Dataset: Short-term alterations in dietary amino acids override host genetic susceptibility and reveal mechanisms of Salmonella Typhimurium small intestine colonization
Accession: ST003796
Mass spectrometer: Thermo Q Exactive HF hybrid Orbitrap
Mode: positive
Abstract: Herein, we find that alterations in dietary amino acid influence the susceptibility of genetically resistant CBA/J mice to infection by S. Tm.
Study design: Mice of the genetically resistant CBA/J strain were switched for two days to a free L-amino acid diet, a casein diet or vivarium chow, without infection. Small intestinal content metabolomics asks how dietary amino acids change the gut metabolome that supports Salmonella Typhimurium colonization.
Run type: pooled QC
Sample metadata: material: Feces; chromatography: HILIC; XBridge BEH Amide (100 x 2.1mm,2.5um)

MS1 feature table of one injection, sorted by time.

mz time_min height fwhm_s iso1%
431.250 5.73 4.6e5 6 25
104.071 5.74 2.7e6 3 -
221.095 5.74 1.2e6 5 -
544.311 5.74 1.0e6 5 31
297.144 5.74 8.5e5 5 -
346.197 5.74 7.5e5 6 17
102.091 5.74 6.9e5 5 -
358.197 5.74 6.2e5 5 19
318.202 5.74 5.3e5 4 -
86.060 5.74 5.0e5 4 -
615.289 5.74 1.1e6 6 -
316.187 5.74 1.0e6 6 -
514.160 5.74 9.0e5 4 -
176.128 5.74 8.5e5 4 -
616.280 5.74 7.6e5 6 -
498.288 5.74 7.5e5 6 35
310.161 5.74 5.3e5 3 -
351.176 5.74 5.3e5 5 -
378.169 5.74 5.1e5 4 21
344.145 5.74 4.9e5 4 -
84.045 5.75 4.8e5 2 -
261.144 5.76 3.6e6 5 -
320.145 5.76 2.2e6 4 -
186.087 5.76 1.7e6 4 11
208.064 5.76 1.1e6 4 -
260.160 5.76 9.3e5 8 14
264.108 5.76 7.7e5 4 -
268.093 5.76 7.1e5 4 25
555.133 5.76 6.9e5 5 -
227.103 5.76 6.4e5 4 -
87.044 5.76 5.1e5 4 -
400.181 5.76 5.0e5 4 -
249.108 5.76 4.8e5 4 -
517.178 5.76 2.0e6 4 26
243.134 5.76 1.7e6 4 -
224.078 5.76 1.1e6 4 -
171.737 5.76 8.8e5 4 -
668.434 5.76 8.0e5 7 42
111.148 5.76 7.8e5 4 -
440.112 5.76 7.5e5 4 -
262.128 5.76 4.9e5 4 -
408.143 5.76 4.6e5 4 -
312.192 5.76 4.5e5 5 -
268.137 5.76 4.5e5 5 -
170.601 5.76 4.4e5 4 -
84.045 5.76 4.4e5 3 -
171.740 5.76 4.3e5 4 -
384.115 5.76 3.4e6 4 15
272.160 5.76 1.2e6 4 18
539.159 5.76 1.0e6 4 -
170.603 5.76 8.9e5 4 -
190.107 5.76 7.7e5 6 -
578.230 5.76 5.4e5 4 35
473.224 5.76 5.2e5 3 -
216.142 5.76 4.4e5 5 -
241.155 5.77 2.9e6 4 15
533.325 5.77 1.1e6 8 -
447.208 5.77 1.0e6 4 -
130.050 5.77 8.1e5 5 -
241.082 5.77 7.7e5 4 -
205.082 5.77 6.7e5 4 -
362.155 5.77 6.4e5 4 21
231.098 5.77 5.2e5 4 -
262.148 5.77 4.6e5 5 -
871.367 5.77 4.4e5 4 55
245.150 5.77 4.4e5 4 -
294.118 5.77 4.3e5 3 -
356.155 5.77 7.7e5 4 17
295.129 5.77 4.7e5 5 -
630.308 5.77 4.5e5 5 -
267.134 5.78 2.5e6 5 -
342.129 5.78 1.7e6 5 18
413.123 5.78 4.8e5 4 -
519.116 5.79 8.1e5 6 22
303.071 5.79 1.4e6 4 18
138.055 5.79 1.0e6 11 -
245.077 5.79 4.6e5 4 -
171.165 5.80 1.7e6 2 -
143.082 5.80 6.1e5 4 -
404.186 5.80 5.3e5 5 19
171.166 5.80 1.2e6 2 -
276.158 5.80 7.7e5 4 46
621.327 5.80 9.6e5 7 -
279.134 5.81 1.3e6 18 -
246.134 5.81 7.3e5 4 -
310.176 5.81 6.2e5 6 -
162.076 5.81 2.2e6 4 8
494.812 5.82 6.6e5 2 -
154.162 5.82 6.4e5 5 -
147.121 5.83 5.1e5 6 8
402.161 5.83 1.7e6 10 15
209.103 5.85 1.4e6 4 11
122.071 5.85 1.1e6 5 7
423.090 5.86 9.1e5 7 -
266.115 5.86 8.8e5 5 -
146.129 5.87 5.0e5 6 -
221.092 5.87 4.8e5 8 -
407.116 5.87 2.0e6 8 15
74.096 5.88 3.6e6 2 -
74.096 5.91 3.6e6 3 -
